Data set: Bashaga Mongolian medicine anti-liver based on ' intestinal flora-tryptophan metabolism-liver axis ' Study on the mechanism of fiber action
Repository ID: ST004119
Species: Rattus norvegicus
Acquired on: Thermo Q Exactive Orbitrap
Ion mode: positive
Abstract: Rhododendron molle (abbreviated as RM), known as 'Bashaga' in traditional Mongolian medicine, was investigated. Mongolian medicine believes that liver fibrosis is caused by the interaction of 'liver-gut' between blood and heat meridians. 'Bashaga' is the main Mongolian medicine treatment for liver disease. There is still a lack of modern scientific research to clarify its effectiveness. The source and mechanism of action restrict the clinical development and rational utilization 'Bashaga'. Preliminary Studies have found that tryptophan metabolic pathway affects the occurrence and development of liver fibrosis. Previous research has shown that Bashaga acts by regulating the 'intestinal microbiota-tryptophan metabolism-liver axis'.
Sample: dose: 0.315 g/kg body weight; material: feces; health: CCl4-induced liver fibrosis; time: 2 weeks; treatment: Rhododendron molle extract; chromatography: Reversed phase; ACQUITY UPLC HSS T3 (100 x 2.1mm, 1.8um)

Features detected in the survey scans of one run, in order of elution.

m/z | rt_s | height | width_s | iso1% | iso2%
291.2315 | 427 | 3.0e5 | 13 | - | -
298.3101 | 429 | 2.4e6 | 8 | - | -
411.3581 | 429 | 1.8e6 | 13 | 24 | -
586.3793 | 429 | 1.7e6 | 13 | 40 | -
451.3201 | 429 | 1.2e6 | 6 | - | -
469.3305 | 429 | 1.1e6 | 6 | - | -
487.3406 | 429 | 6.2e5 | 25 | - | -
353.2687 | 429 | 3.0e5 | 11 | - | -
415.3196 | 431 | 2.7e6 | 10 | - | -
105.0698 | 431 | 1.9e6 | 8 | - | -
829.5548 | 431 | 1.8e6 | 12 | - | -
620.2983 | 431 | 1.2e6 | 10 | - | -
109.1011 | 431 | 1.2e6 | 8 | - | -
468.3679 | 431 | 1.0e6 | 15 | - | -
170.0963 | 431 | 9.1e5 | 10 | - | -
395.3304 | 431 | 8.8e5 | 17 | - | -
185.1324 | 431 | 8.5e5 | 17 | - | -
663.4438 | 431 | 7.5e5 | 13 | - | -
175.1116 | 431 | 7.2e5 | 10 | - | -
191.1429 | 431 | 6.7e5 | 15 | - | -
688.4462 | 431 | 6.4e5 | 10 | - | -
519.3290 | 431 | 6.4e5 | 17 | - | -
599.3673 | 431 | 6.1e5 | 8 | - | -
591.3330 | 431 | 2.8e5 | 13 | - | -
287.2001 | 433 | 2.7e6 | 10 | - | -
838.5041 | 433 | 2.6e6 | 10 | - | -
177.1637 | 433 | 2.5e6 | 13 | 20 | -
297.2571 | 433 | 2.5e6 | 10 | - | -
167.1066 | 433 | 2.5e6 | 10 | - | -
749.5711 | 433 | 2.3e6 | 8 | - | -
211.1479 | 433 | 2.3e6 | 10 | - | -
209.1534 | 433 | 2.2e6 | 10 | - | -
131.0856 | 433 | 2.2e6 | 10 | - | -
257.2259 | 433 | 2.1e6 | 10 | - | -
398.3053 | 433 | 2.1e6 | 10 | - | -
223.1690 | 433 | 2.0e6 | 10 | - | -
107.0857 | 433 | 2.0e6 | 6 | - | -
193.1222 | 433 | 2.0e6 | 10 | - | -
311.2731 | 433 | 1.9e6 | 8 | - | -
492.2408 | 433 | 1.8e6 | 12 | - | -
241.1948 | 433 | 1.8e6 | 10 | - | -
237.1847 | 433 | 1.7e6 | 10 | - | -
217.1949 | 433 | 1.6e6 | 12 | - | -
229.1585 | 433 | 1.6e6 | 10 | - | -
315.2318 | 433 | 1.6e6 | 10 | - | -
358.3309 | 433 | 1.5e6 | 8 | - | -
429.3687 | 433 | 1.5e6 | 10 | - | -
289.2161 | 433 | 1.4e6 | 10 | - | -
196.3954 | 433 | 1.4e6 | 6 | - | -
225.1635 | 433 | 1.3e6 | 10 | - | -
117.0700 | 433 | 1.2e6 | 10 | - | -
473.3239 | 433 | 1.2e6 | 15 | - | -
135.0805 | 433 | 1.2e6 | 8 | - | -
203.1429 | 433 | 1.1e6 | 10 | - | -
564.3315 | 433 | 1.0e6 | 13 | - | -
157.1012 | 433 | 9.8e5 | 8 | - | -
433.2905 | 433 | 9.7e5 | 10 | - | -
286.2560 | 433 | 9.6e5 | 23 | - | -
171.1166 | 433 | 5.7e5 | 10 | - | -
291.1952 | 433 | 5.6e5 | 10 | - | -
283.2052 | 433 | 5.4e5 | 13 | - | -
257.1895 | 433 | 4.9e5 | 10 | - | -
132.0807 | 433 | 4.8e5 | 10 | - | -
213.1635 | 433 | 4.7e5 | 13 | - | -
174.0549 | 433 | 4.7e5 | 10 | - | -
577.2337 | 433 | 4.0e5 | 17 | - | -
155.1065 | 433 | 4.0e5 | 12 | - | -
199.1482 | 433 | 3.5e5 | 13 | - | -
129.0700 | 433 | 3.5e5 | 17 | - | -
155.0854 | 433 | 3.2e5 | 8 | - | -
192.0654 | 435 | 2.6e6 | 13 | - | -
451.3504 | 435 | 2.4e6 | 8 | - | -
219.1742 | 435 | 2.0e6 | 28 | - | -
163.1116 | 435 | 1.5e6 | 10 | - | -
189.1272 | 435 | 1.2e6 | 10 | - | -
412.2736 | 435 | 1.1e6 | 12 | - | -
169.1222 | 435 | 1.0e6 | 10 | - | -
233.1533 | 435 | 9.6e5 | 10 | - | -
318.0979 | 435 | 8.7e5 | 6 | - | -
123.1170 | 435 | 8.7e5 | 10 | - | -
483.3079 | 435 | 8.2e5 | 17 | - | -
273.1845 | 435 | 6.4e5 | 12 | - | -
227.1793 | 435 | 5.4e5 | 15 | - | -
217.1587 | 435 | 4.5e5 | 23 | - | -
151.1116 | 435 | 4.0e5 | 15 | - | -
141.0910 | 435 | 3.6e5 | 13 | - | -
487.3038 | 435 | 3.5e5 | 15 | - | -
665.4595 | 437 | 1.5e6 | 15 | 27 | -
257.1535 | 437 | 1.2e6 | 15 | - | -
544.3398 | 437 | 1.2e6 | 17 | - | -
481.3292 | 437 | 7.7e5 | 12 | - | -
239.1428 | 437 | 7.4e5 | 12 | - | -
398.2405 | 437 | 7.2e5 | 17 | - | -
545.3441 | 437 | 7.1e5 | 15 | - | -
331.2478 | 437 | 7.0e5 | 6 | - | -
153.0908 | 437 | 6.4e5 | 12 | - | -
929.4783 | 437 | 6.4e5 | 12 | - | -
830.5585 | 437 | 6.0e5 | 10 | - | -
529.2491 | 437 | 5.7e5 | 15 | - | -
477.3187 | 437 | 5.4e5 | 17 | - | -
558.4623 | 437 | 4.6e5 | 15 | - | -
449.2870 | 437 | 3.0e5 | 21 | - | -
805.5575 | 439 | 1.7e6 | 8 | - | -
342.3367 | 439 | 1.2e6 | 8 | - | -
415.1878 | 439 | 1.1e6 | 9 | - | -
600.3571 | 439 | 1.1e6 | 15 | 17 | -
371.2398 | 439 | 8.6e5 | 8 | - | -
397.3098 | 439 | 8.4e5 | 13 | - | -
503.3705 | 439 | 7.8e5 | 25 | 32 | -
529.2707 | 439 | 6.3e5 | 15 | - | -
513.3552 | 439 | 5.8e5 | 32 | - | -
248.1484 | 439 | 5.4e5 | 17 | - | -
443.3154 | 439 | 5.3e5 | 13 | - | -
499.3405 | 439 | 5.1e5 | 13 | - | -
547.3609 | 439 | 3.8e5 | 6 | - | -
497.3233 | 439 | 3.7e5 | 28 | - | -
409.3459 | 441 | 2.4e6 | 9 | 31 | -
427.3202 | 441 | 1.3e6 | 11 | - | -
471.3467 | 441 | 6.7e5 | 13 | - | -
485.3234 | 441 | 6.5e5 | 19 | - | -
324.2718 | 441 | 6.5e5 | 11 | - | -
445.3310 | 441 | 5.1e5 | 9 | - | -
445.3673 | 441 | 4.4e5 | 13 | - | -
137.0961 | 441 | 2.7e5 | 13 | - | -
391.3351 | 441 | 2.6e5 | 9 | - | -
293.2108 | 443 | 1.4e6 | 15 | 19 | -
441.3724 | 443 | 1.3e6 | 11 | - | -
231.1742 | 443 | 3.5e5 | 9 | - | -
379.2991 | 443 | 3.4e5 | 11 | - | -
245.1534 | 443 | 2.7e5 | 11 | - | -
112.5194 | 443 | 2.3e5 | 17 | - | -
419.3303 | 446 | 1.8e6 | 9 | 33 | -
394.2773 | 446 | 1.3e6 | 9 | 33 | -
498.3270 | 446 | 4.8e5 | 13 | - | -
200.2273 | 446 | 4.6e5 | 26 | - | -
167.0128 | 446 | 4.5e5 | 59 | - | -
459.3834 | 446 | 4.3e5 | 9 | - | -
391.2454 | 446 | 4.3e5 | 17 | - | -
311.2214 | 446 | 3.8e5 | 13 | - | -
439.2823 | 446 | 3.5e5 | 13 | - | -
139.0179 | 446 | 3.4e5 | 50 | - | -
329.2474 | 446 | 2.7e5 | 11 | - | -
273.2573 | 446 | 2.6e5 | 9 | - | -
335.2191 | 446 | 2.3e5 | 26 | - | -
488.3732 | 448 | 2.4e6 | 9 | 32 | -
314.3050 | 448 | 1.8e6 | 9 | 22 | -
313.2734 | 448 | 1.8e6 | 11 | 21 | -
417.2957 | 448 | 1.6e6 | 9 | - | -
358.3675 | 448 | 1.3e6 | 9 | - | -
528.3655 | 448 | 1.2e6 | 7 | - | -
470.3635 | 448 | 1.0e6 | 11 | 32 | -
281.2473 | 448 | 9.5e5 | 15 | 19 | -
263.2367 | 448 | 6.6e5 | 17 | - | -
625.4642 | 448 | 5.3e5 | 7 | - | -
359.1849 | 448 | 4.5e5 | 11 | - | -
603.4826 | 448 | 4.3e5 | 7 | - | -
393.3147 | 448 | 3.0e5 | 11 | - | -
421.3090 | 448 | 2.9e5 | 11 | - | -
111.0394 | 450 | 1.1e6 | 57 | - | -
455.3152 | 450 | 1.1e6 | 13 | 35 | -
439.3205 | 450 | 1.0e6 | 11 | - | -
326.3778 | 450 | 7.0e5 | 13 | - | -
353.2664 | 450 | 3.5e5 | 9 | - | -
508.3629 | 450 | 2.7e5 | 9 | - | -
209.0960 | 450 | 2.7e5 | 9 | - | -
401.3413 | 452 | 9.5e5 | 13 | - | -
419.3521 | 452 | 3.7e5 | 15 | - | -
415.2109 | 452 | 3.0e5 | 17 | - | -
425.3411 | 454 | 1.7e6 | 11 | - | -
200.2011 | 454 | 1.5e6 | 9 | - | -
417.3362 | 454 | 1.2e6 | 11 | 30 | -
426.3433 | 454 | 9.2e5 | 11 | - | -
562.3499 | 454 | 9.1e5 | 9 | 44 | -
504.3470 | 454 | 8.7e5 | 9 | 41 | -
407.3285 | 454 | 7.6e5 | 13 | - | -
496.3392 | 454 | 7.5e5 | 9 | - | -
473.3620 | 454 | 7.1e5 | 11 | - | -
441.2999 | 454 | 4.1e5 | 22 | - | -
367.2993 | 454 | 3.6e5 | 9 | - | -
514.3946 | 454 | 3.0e5 | 9 | - | -
102.5359 | 454 | 2.8e5 | 35 | - | -
377.2626 | 454 | 2.5e5 | 50 | - | -
314.3414 | 454 | 2.4e5 | 9 | - | -
184.0029 | 454 | 2.2e5 | 15 | - | -
459.3464 | 457 | 1.2e6 | 15 | 31 | -
427.3206 | 457 | 1.2e6 | 13 | 32 | -
485.2491 | 457 | 1.2e6 | 11 | 21 | -
169.9773 | 457 | 1.0e6 | 70 | - | -
480.3681 | 457 | 7.8e5 | 11 | - | -
307.2262 | 457 | 5.0e5 | 11 | - | -
197.1536 | 457 | 4.4e5 | 15 | - | -
437.3050 | 457 | 2.9e5 | 26 | - | -
410.3129 | 457 | 2.8e5 | 11 | - | -
123.0405 | 457 | 2.4e5 | 70 | - | -
309.3263 | 457 | 2.4e5 | 9 | - | -
347.2212 | 459 | 2.2e6 | 11 | - | -
399.3256 | 459 | 2.0e6 | 17 | 36 | -
333.2421 | 459 | 1.2e6 | 6 | - | -
340.3207 | 459 | 8.7e5 | 15 | 18 | -
167.1430 | 459 | 7.1e5 | 17 | - | -
